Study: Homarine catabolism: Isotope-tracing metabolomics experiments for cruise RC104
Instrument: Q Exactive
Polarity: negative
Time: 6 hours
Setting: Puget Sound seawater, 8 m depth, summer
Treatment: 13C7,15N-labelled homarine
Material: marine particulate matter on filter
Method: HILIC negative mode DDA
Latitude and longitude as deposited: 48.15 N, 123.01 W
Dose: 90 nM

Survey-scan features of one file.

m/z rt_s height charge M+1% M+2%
144.9744 1095 1.0e5 - - -
158.0072 1095 8.9e4 - - -
89.0231 1095 7.2e4 - - -
78.9176 1095 6.7e4 - - -
96.0078 1095 4.9e4 - - -
103.9976 1095 4.7e4 - - -
76.0027 1095 3.6e4 - - -
142.9620 1095 3.3e4 - - -
228.0694 1095 3.2e4 - - -
132.8667 1095 2.9e4 - - -
61.0019 1095 2.6e4 - - -
212.0251 1095 2.0e4 - - -
115.0289 1095 2.0e4 - - -
116.0191 1095 1.7e4 - - -
182.0562 1095 1.3e4 - - -
123.6677 1095 1.3e4 - - -
63.9994 1097 3.8e4 - - -
61.0357 1097 3.5e4 - - -
133.0314 1097 3.3e4 - - -
112.9980 1097 1.8e4 - - -
293.1758 1097 1.8e4 - - -
138.9364 1097 1.5e4 - - -
212.0164 1098 5.2e4 - - -
280.9053 1098 1.6e4 - - -
215.0821 1099 2.4e4 - - -
212.1229 1099 2.2e4 - - -
61.0035 1099 2.0e4 - - -
198.9554 1100 4.1e4 - - -
61.9980 1100 4.0e4 - - -
237.1239 1100 1.7e4 - - -
190.9178 1100 1.6e4 - - -
135.9815 1102 1.6e4 - - -
270.0655 1103 2.4e4 - - -
182.0464 1103 1.2e4 - - -
122.9664 1104 7.6e4 - - -
214.9331 1104 2.7e4 - - -
109.0758 1104 2.4e4 - - -
157.0103 1104 1.7e4 - - -
108.0442 1104 1.3e4 - - -
61.1150 1106 1.1e5 - - -
138.0662 1106 9.6e4 - - -
66.0084 1106 9.4e4 - - -
93.0081 1106 7.9e4 - - -
65.9972 1106 7.6e4 - - -
211.2793 1106 5.7e4 - - -
134.0712 1106 4.7e4 - - -
198.0779 1106 3.7e4 - - -
160.0618 1106 3.5e4 - - -
121.0282 1106 3.4e4 - - -
151.0502 1106 3.3e4 - - -
174.0663 1106 2.8e4 - - -
85.0394 1106 2.1e4 - - -
177.0408 1106 2.0e4 - - -
145.0971 1106 2.0e4 - - -
129.0293 1106 2.0e4 - - -
137.0538 1106 1.6e4 - - -
72.9918 1106 1.5e4 - - -
176.0570 1106 1.5e4 - - -
164.9383 1106 1.4e4 - - -
98.0234 1107 1.1e5 - - -
173.0459 1107 3.9e4 - - -
115.0137 1107 2.0e4 - - -
193.0724 1107 2.0e4 - - -
157.0104 1107 1.9e4 - - -
210.9072 1107 1.6e4 - - -
123.0300 1107 1.4e4 - - -
84.0442 1107 1.4e4 - - -
226.0728 1107 1.3e4 - - -
162.0299 1107 1.3e4 - - -
93.0445 1107 1.2e4 - - -
148.0617 1108 1.8e4 - - -
155.0451 1108 1.6e4 - - -
61.0166 1109 5.1e4 - - -
288.9578 1109 1.4e4 - - -
212.3617 1109 1.4e4 - - -
124.0585 1109 1.4e4 - - -
61.1149 1110 9.5e4 - - -
98.9655 1112 1.1e5 - - -
134.9845 1113 2.0e4 - - -
203.9283 1113 1.6e4 - - -
117.0908 1113 1.5e4 - - -
61.0165 1115 6.7e4 - - -
211.9116 1115 3.1e4 - - -
105.9346 1115 1.8e4 - - -
164.9384 1115 1.7e4 - - -
136.9783 1115 1.4e4 - - -
99.9245 1115 1.4e4 - - -
92.9586 1116 1.4e4 - - -
166.0534 1117 3.9e4 - - -
200.9530 1117 1.8e4 - - -
61.0361 1118 4.0e4 - - -
256.2360 1118 2.3e4 - - -
172.0508 1118 1.7e4 - - -
143.0352 1118 1.6e4 - - -
268.9644 1118 1.5e4 - - -
61.0168 1120 8.3e4 - - -
212.2361 1120 2.1e4 - - -
203.0569 1120 1.6e4 - - -
157.0107 1121 1.5e4 - - -
148.0617 1121 1.2e4 - - -
115.0289 1122 2.1e4 - - -
210.9735 1122 1.3e4 - - -
153.9833 1125 1.9e4 - - -
274.9090 1125 1.7e4 - - -
196.0623 1125 1.3e4 - - -
232.9643 1125 1.2e4 - - -
66.0084 1126 9.0e4 - - -
61.1150 1126 8.3e4 - - -
204.0883 1126 2.0e4 - - -
159.0302 1126 1.9e4 - - -
106.0478 1126 1.9e4 - - -
169.0510 1126 1.9e4 - - -
97.0030 1126 1.9e4 - - -
126.0185 1126 1.8e4 - - -
207.0883 1126 1.8e4 - - -
72.9918 1126 1.7e4 - - -
123.0300 1126 1.7e4 - - -
232.9557 1126 1.3e4 - - -
123.0381 1126 1.3e4 - - -
143.9145 1126 1.2e4 - - -
151.0695 1126 1.2e4 - - -
61.0169 1127 5.6e4 - - -
61.0164 1128 3.5e4 - - -
227.0573 1128 1.3e4 - - -
121.0283 1130 3.5e4 - - -
270.0655 1130 2.1e4 - - -
340.9162 1130 1.3e4 - - -
99.9245 1131 1.5e4 - - -
119.0351 1131 1.4e4 - - -
137.0709 1131 1.3e4 - - -
112.9980 1131 1.2e4 - - -
61.1149 1132 2.8e4 - - -
257.9472 1134 2.6e4 - - -
322.9182 1134 1.5e4 - - -
167.0565 1134 1.3e4 - - -
180.0770 1135 1.7e4 - - -
149.0346 1136 1.6e4 - - -
147.0553 1136 1.3e4 - - -
157.0105 1138 1.7e4 - - -
212.1325 1139 3.3e4 - - -
264.9427 1140 1.3e4 - - -
235.1209 1140 1.3e4 - - -
246.9294 1140 1.3e4 - - -
254.9231 1140 1.3e4 - - -
207.9524 1143 3.0e4 - - -
61.1149 1144 9.1e4 - - -
211.2788 1144 4.8e4 - - -
245.9134 1144 2.1e4 - - -
171.1382 1144 1.7e4 - - -
85.0030 1144 1.5e4 - - -
229.0839 1145 1.2e4 - - -
192.9753 1147 2.0e4 - - -
116.0191 1147 1.6e4 - - -
72.0078 1147 1.3e4 - - -
61.1150 1148 7.5e4 - - -
88.0027 1151 1.9e4 - - -
121.0588 1151 1.5e4 - - -
248.9650 1151 1.4e4 - - -
293.1759 1151 1.3e4 - - -
61.0167 1152 6.9e4 - - -
115.0055 1152 1.2e4 - - -
61.0005 1153 1.1e5 - - -
177.0409 1153 1.9e4 - - -
108.0442 1153 1.8e4 - - -
61.0261 1153 1.7e4 - - -
146.0461 1153 1.5e4 - - -
182.0563 1153 1.4e4 - - -
157.0104 1155 1.7e4 - - -
76.9967 1155 1.5e4 - - -
211.0665 1155 1.5e4 - - -
148.0617 1155 1.3e4 - - -
158.0350 1156 1.6e4 - - -
169.0510 1156 1.4e4 - - -
246.9293 1156 1.3e4 - - -
190.9178 1158 1.7e4 - - -
61.0360 1160 3.1e4 - - -
212.1313 1160 3.1e4 - - -
212.0259 1160 1.5e4 - - -
98.9655 1161 9.7e4 - - -
160.9533 1161 2.0e4 - - -
165.0183 1161 1.5e4 - - -
62.9992 1161 1.3e4 - - -
121.0281 1162 2.8e4 - - -
193.9723 1162 2.0e4 - - -
220.9440 1162 1.5e4 - - -
61.1150 1164 8.0e4 - - -
280.9053 1165 1.9e4 - - -
154.9800 1165 1.9e4 - - -
264.9428 1165 1.3e4 - - -
157.0109 1166 1.9e4 - - -
92.9660 1166 1.6e4 - - -
143.0702 1166 1.4e4 - - -
126.0185 1167 1.8e4 - - -
73.0156 1167 1.7e4 - - -
199.1695 1167 1.6e4 - - -
199.0620 1167 1.4e4 - - -
143.9145 1167 1.3e4 - - -
274.9216 1169 1.6e4 - - -
112.0027 1169 1.3e4 - - -
193.9635 1169 1.3e4 - - -
211.0732 1169 1.2e4 - - -
98.9655 1170 8.8e4 - - -
162.0299 1170 1.8e4 - - -
207.0883 1170 1.3e4 - - -
122.0235 1172 1.5e4 - - -
123.0663 1172 1.5e4 - - -
261.9129 1172 1.4e4 - - -
173.1035 1173 4.2e4 - - -
61.0255 1173 1.6e4 - - -
180.0770 1174 1.9e4 - - -
159.0302 1174 1.8e4 - - -
93.0275 1174 1.5e4 - - -
199.9564 1174 1.4e4 - - -
121.0588 1174 1.4e4 - - -
199.0730 1174 1.4e4 - - -
153.0659 1174 1.4e4 - - -
219.0882 1174 1.4e4 - - -
139.0613 1174 1.3e4 - - -
106.0478 1174 1.3e4 - - -
147.0301 1175 2.6e4 - - -
237.1240 1176 1.5e4 - - -
270.0654 1176 1.2e4 - - -
123.0381 1178 1.3e4 - - -
300.9237 1178 1.2e4 - - -
134.9845 1180 2.2e4 - - -
222.9142 1180 1.9e4 - - -
169.0510 1180 1.9e4 - - -
147.0553 1180 1.7e4 - - -
156.0405 1180 1.5e4 - - -
61.9917 1180 1.3e4 - - -
200.0570 1182 2.2e4 - - -
79.0288 1182 1.9e4 - - -
217.0724 1182 1.5e4 - - -
132.0385 1182 1.5e4 - - -
136.0140 1182 1.2e4 - - -
107.0367 1183 2.8e4 - - -
157.0105 1183 1.7e4 - - -
117.0908 1183 1.6e4 - - -
141.0003 1184 6.3e4 - - -
85.0394 1184 2.8e4 - - -
155.9993 1184 2.6e4 - - -
96.0190 1184 2.0e4 - - -
212.0268 1184 1.5e4 - - -
61.9919 1184 1.3e4 - - -
212.8743 1186 5.9e4 - - -
84.0441 1186 2.1e4 - - -
98.9655 1187 1.0e5 - - -
212.0173 1187 3.9e4 - - -
61.0365 1187 2.6e4 - - -
241.9229 1187 2.0e4 - - -
288.9579 1187 1.8e4 - - -
216.0768 1187 1.4e4 - - -
206.1623 1187 1.3e4 - - -
61.0171 1188 3.8e4 - - -
248.9650 1188 1.7e4 - - -
199.0617 1188 1.5e4 - - -
61.0038 1188 1.5e4 - - -
243.0996 1188 1.3e4 - - -
194.9604 1188 1.3e4 - - -
152.0819 1188 1.3e4 - - -
174.9646 1189 2.9e4 - - -
61.0027 1189 1.6e4 - - -
220.9440 1189 1.6e4 - - -
61.1148 1191 8.6e4 - - -
61.0167 1191 7.6e4 - - -
212.1306 1191 3.9e4 - - -
208.9406 1191 2.6e4 - - -
154.9588 1191 2.4e4 - - -
61.9980 1192 3.6e4 - - -
293.1758 1192 2.0e4 - - -
229.0840 1192 1.4e4 - - -
203.9283 1193 1.9e4 - - -
190.9178 1193 1.5e4 - - -
211.7863 1193 1.3e4 - - -
179.0566 1195 4.2e4 - - -
121.0282 1195 3.4e4 - - -
107.0367 1195 3.3e4 - - -
161.0823 1195 3.3e4 - - -
188.0570 1195 3.2e4 - - -
146.0542 1195 2.9e4 - - -
225.0887 1195 2.6e4 - - -
102.0183 1195 2.2e4 - - -
156.0405 1195 2.1e4 - - -
148.0618 1195 2.0e4 - - -
109.0030 1195 2.0e4 - - -
168.0768 1195 2.0e4 - - -
218.0680 1195 1.9e4 - - -
190.0614 1195 1.9e4 - - -
164.0568 1195 1.8e4 - - -
199.0731 1195 1.7e4 - - -
149.0822 1195 1.7e4 - - -
219.0883 1195 1.5e4 - - -
230.0681 1195 1.4e4 - - -
61.0091 1195 1.4e4 - - -
160.0700 1195 1.3e4 - - -
146.0462 1195 1.3e4 - - -
238.9482 1196 5.5e4 - - -
222.9143 1196 5.4e4 - - -
122.9664 1196 3.5e4 - - -
98.9478 1196 2.8e4 - - -
212.2364 1196 2.5e4 - - -
240.9459 1196 2.1e4 - - -
194.9299 1196 1.6e4 - - -
185.0461 1196 1.4e4 - - -
85.0030 1197 2.6e4 - - -
61.0141 1197 2.3e4 - - -
182.0562 1197 1.9e4 - - -
157.0108 1197 1.8e4 - - -
155.0452 1197 1.7e4 - - -
227.0573 1197 1.4e4 - - -
142.0611 1197 1.3e4 - - -
69.0081 1199 5.3e4 - - -
150.0298 1199 5.3e4 - - -
192.9627 1199 3.7e4 - - -
212.0181 1199 3.5e4 - - -
108.0384 1199 3.2e4 - - -
176.0821 1199 2.1e4 - - -
123.0300 1199 1.9e4 - - -
217.0724 1199 1.4e4 - - -
268.9645 1200 1.6e4 - - -
92.9586 1200 1.5e4 - - -
112.0027 1200 1.5e4 - - -
181.0721 1200 1.3e4 - - -
117.0194 1201 4.1e4 - - -
158.0462 1201 3.2e4 - - -
158.0350 1201 2.9e4 - - -
176.0457 1201 2.9e4 - - -
270.0655 1201 1.8e4 - - -
131.0432 1201 1.4e4 - - -
264.9428 1201 1.4e4 - - -
108.0320 1201 1.4e4 - - -
192.0771 1201 1.3e4 - - -
221.1540 1201 1.3e4 - - -
136.0141 1201 1.2e4 - - -
61.1150 1203 9.8e4 - - -
211.2787 1203 4.8e4 - - -
93.0332 1204 8.7e4 - - -
90.0084 1204 8.6e4 - - -
152.0455 1204 7.7e4 - - -
76.9867 1204 5.8e4 - - -
94.0034 1204 5.3e4 - - -
120.0191 1204 4.5e4 - - -
168.9601 1204 4.0e4 - - -
151.0615 1204 3.4e4 - - -
115.0136 1204 2.8e4 - - -
162.0775 1204 2.6e4 - - -
204.0882 1204 2.5e4 - - -
178.0725 1204 2.2e4 - - -
172.0507 1204 2.1e4 - - -
180.0769 1204 2.0e4 - - -
207.0883 1204 2.0e4 - - -
88.0027 1204 1.8e4 - - -
135.0382 1204 1.7e4 - - -
158.0541 1204 1.7e4 - - -
72.0078 1204 1.6e4 - - -
72.9918 1204 1.6e4 - - -
245.9135 1204 1.6e4 - - -
196.0622 1204 1.6e4 - - -
157.0102 1204 1.5e4 - - -
123.0664 1204 1.3e4 - - -
198.0779 1205 4.7e4 - - -
135.0300 1205 4.4e4 - - -
172.9694 1205 4.2e4 - - -
193.0724 1205 3.8e4 - - -
137.0709 1205 1.6e4 - - -
61.0030 1205 1.6e4 - - -
123.0381 1205 1.5e4 - - -
215.0930 1205 1.5e4 - - -
139.0614 1205 1.4e4 - - -
212.1232 1207 1.4e4 - - -
316.9012 1207 1.2e4 - - -
61.0008 1208 1.0e5 - - -
98.9655 1208 9.2e4 - - -
61.0360 1208 4.2e4 - - -
154.9800 1208 1.9e4 - - -
143.0702 1208 1.4e4 - - -
95.9788 1209 5.1e4 - - -
274.9216 1209 1.9e4 - - -
212.9495 1209 1.7e4 - - -
118.9407 1210 2.3e4 - - -
221.9431 1210 1.8e4 - - -
288.9577 1212 1.5e4 - - -
199.1696 1212 1.5e4 - - -
235.1209 1213 1.5e4 - - -
66.0085 1214 8.7e4 - - -
134.9718 1214 2.5e4 - - -
167.0565 1214 1.9e4 - - -
244.9249 1214 1.4e4 - - -
217.0724 1216 1.3e4 - - -
152.0820 1216 1.3e4 - - -
176.0821 1216 1.2e4 - - -
76.0027 1217 3.7e4 - - -
165.0408 1217 1.9e4 - - -
185.0461 1217 1.6e4 - - -
96.0441 1217 1.6e4 - - -
134.9845 1219 1.9e4 - - -
340.9162 1220 1.5e4 - - -
114.0548 1221 1.5e4 - - -
61.0176 1222 2.7e4 - - -
211.2790 1223 3.7e4 - - -
